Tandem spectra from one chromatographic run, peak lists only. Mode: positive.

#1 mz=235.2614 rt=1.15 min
189.078  999
191.098  924
203.007  835
159.059  774
175.095  708
217.092  543
185.041  541
176.066  396
157.142  298
131.129  291
193.027  281
151.041  270
147.163  262
119.057  225
179.027  206
207.187  187
139.016  151
165.024  119
167.114  109
144.121  102
214.865  90
161.027  89
215.960  72
191.807  69
124.084  68
143.116  57
121.084  53
158.022  52

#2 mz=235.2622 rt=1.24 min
159.071  999
175.068  691
189.066  607
191.134  568
203.094  490
157.094  419
176.069  346
207.088  321
147.112  302
185.091  270
131.112  203
193.138  165
179.118  160
119.148  160
216.978  136
105.022  135
151.135  115
216.143  104
149.096  93
144.139  86
133.092  75
205.008  71
202.048  70
117.124  63
142.049  62
118.901  60
135.071  58
161.013  51

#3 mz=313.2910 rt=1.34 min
257.208  999
145.039  746
109.065  658
133.096  569
123.075  520
238.983  495
237.158  399
255.022  315
239.237  313
136.991  308
265.960  292
295.315  279
171.096  274
247.116  237
294.035  221
251.084  211
117.079  210
101.034  209
287.123  202
238.303  196
185.116  188
179.075  188
295.956  184
279.990  174
157.112  167
281.960  166
224.084  158
293.226  156

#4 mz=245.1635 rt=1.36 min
120.069  999
217.086  899
186.207  565
175.186  380
215.051  368
226.036  312
224.957  238
226.882  232
219.178  152
161.928  127
227.067  125
216.016  113
203.115  110
100.048  102
242.887  99
172.059  99
184.991  92
154.146  89
155.084  69
123.146  68
220.047  67
131.025  64
121.084  63
210.928  61
166.991  57
180.022  54
207.084  53
198.960  52

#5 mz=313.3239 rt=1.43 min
257.216  999
237.128  882
109.119  818
239.114  669
295.086  660
123.099  564
294.238  557
207.145  556
125.132  520
296.282  482
133.144  416
165.120  382
258.231  378
151.060  352
225.117  336
145.093  325
270.132  319
163.106  317
269.068  315
188.980  314
124.116  313
277.046  306
108.870  295
290.121  277
170.115  276
289.834  260
117.991  260
293.209  245

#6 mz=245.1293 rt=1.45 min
120.081  999
217.039  654
225.062  203
187.235  187
196.991  167
163.080  114
198.991  103
221.912  94
131.093  90
175.108  78
200.005  77
168.865  74
225.928  71
111.053  68
241.116  67
207.147  61
170.960  59
189.147  59
226.213  55
109.084  53
203.053  49
182.898  49
156.832  46
159.083  37
185.146  37
101.084  36
215.928  35
219.928  32

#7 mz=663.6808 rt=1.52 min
607.306  999
551.278  839
552.337  400
495.248  254
608.352  248
496.234  183
497.149  50
608.006  46
599.935  44
609.141  41
619.058  41
533.053  39
609.452  35
618.018  35
617.811  33
602.154  33
643.636  32
626.868  30

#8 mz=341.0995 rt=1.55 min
285.153  999
321.138  943
265.303  767
137.138  598
324.100  461
322.231  403
323.077  402
266.171  355
231.054  313
267.284  291
241.058  276
327.960  273
265.898  260
122.950  241
150.977  240
195.969  234
319.834  227
111.115  225
131.116  224
304.834  220
214.116  215
286.241  211
182.963  204
181.142  198
102.085  195
138.960  194
247.086  188
311.212  186

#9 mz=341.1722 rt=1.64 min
322.246  999
285.167  865
281.957  681
312.135  619
151.127  553
135.087  542
265.092  509
247.208  498
323.249  496
149.174  478
325.260  429
148.997  425
301.085  408
332.084  397
248.056  389
321.803  384
305.180  373
137.115  348
329.682  333
318.024  331
101.108  330
243.134  328
313.803  323
196.085  316
222.068  316
327.066  307
328.047  300
339.366  297

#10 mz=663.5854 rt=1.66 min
607.324  999
551.270  887
495.230  281
552.304  251
496.263  151
608.287  139
497.297  44
608.499  42
609.346  41
552.481  41
599.805  41
545.082  40
623.428  39
616.896  37
655.178  34
604.709  33
646.054  32
600.685  31

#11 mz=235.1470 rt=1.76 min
189.081  999
159.105  991
203.072  764
191.116  661
176.122  401
175.102  388
185.083  387
207.106  268
147.040  260
157.057  237
217.103  220
179.094  184
117.024  170
151.123  155
119.051  123
131.082  121
139.124  105
165.091  98
121.158  88
123.104  81
160.969  79
193.052  78
214.952  69
144.078  65
190.865  63
141.159  63
190.105  63
161.149  62

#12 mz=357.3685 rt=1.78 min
339.240  999
133.081  708
145.083  581
328.236  490
265.229  445
251.060  377
324.865  323
313.059  310
189.028  307
344.960  298
341.133  281
283.149  278
338.164  272
339.376  249
124.058  229
163.006  218
336.710  217
294.926  215
227.125  212
177.208  207
343.679  202
353.866  201
253.991  198
296.121  198
195.149  192
247.270  188
208.209  186
298.070  182

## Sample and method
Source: Fungi
Acquired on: amaZon X
Preparation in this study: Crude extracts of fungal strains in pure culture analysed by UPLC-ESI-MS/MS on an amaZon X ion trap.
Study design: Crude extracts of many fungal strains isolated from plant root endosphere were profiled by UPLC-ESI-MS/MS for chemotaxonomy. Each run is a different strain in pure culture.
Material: crude extract of pure fungal culture
Method: UPLC-ESI-MS/MS, amaZon X
Setting: root endosphere isolate
Title: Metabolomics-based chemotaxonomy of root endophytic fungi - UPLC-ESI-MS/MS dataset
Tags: Endophytes, Fungi
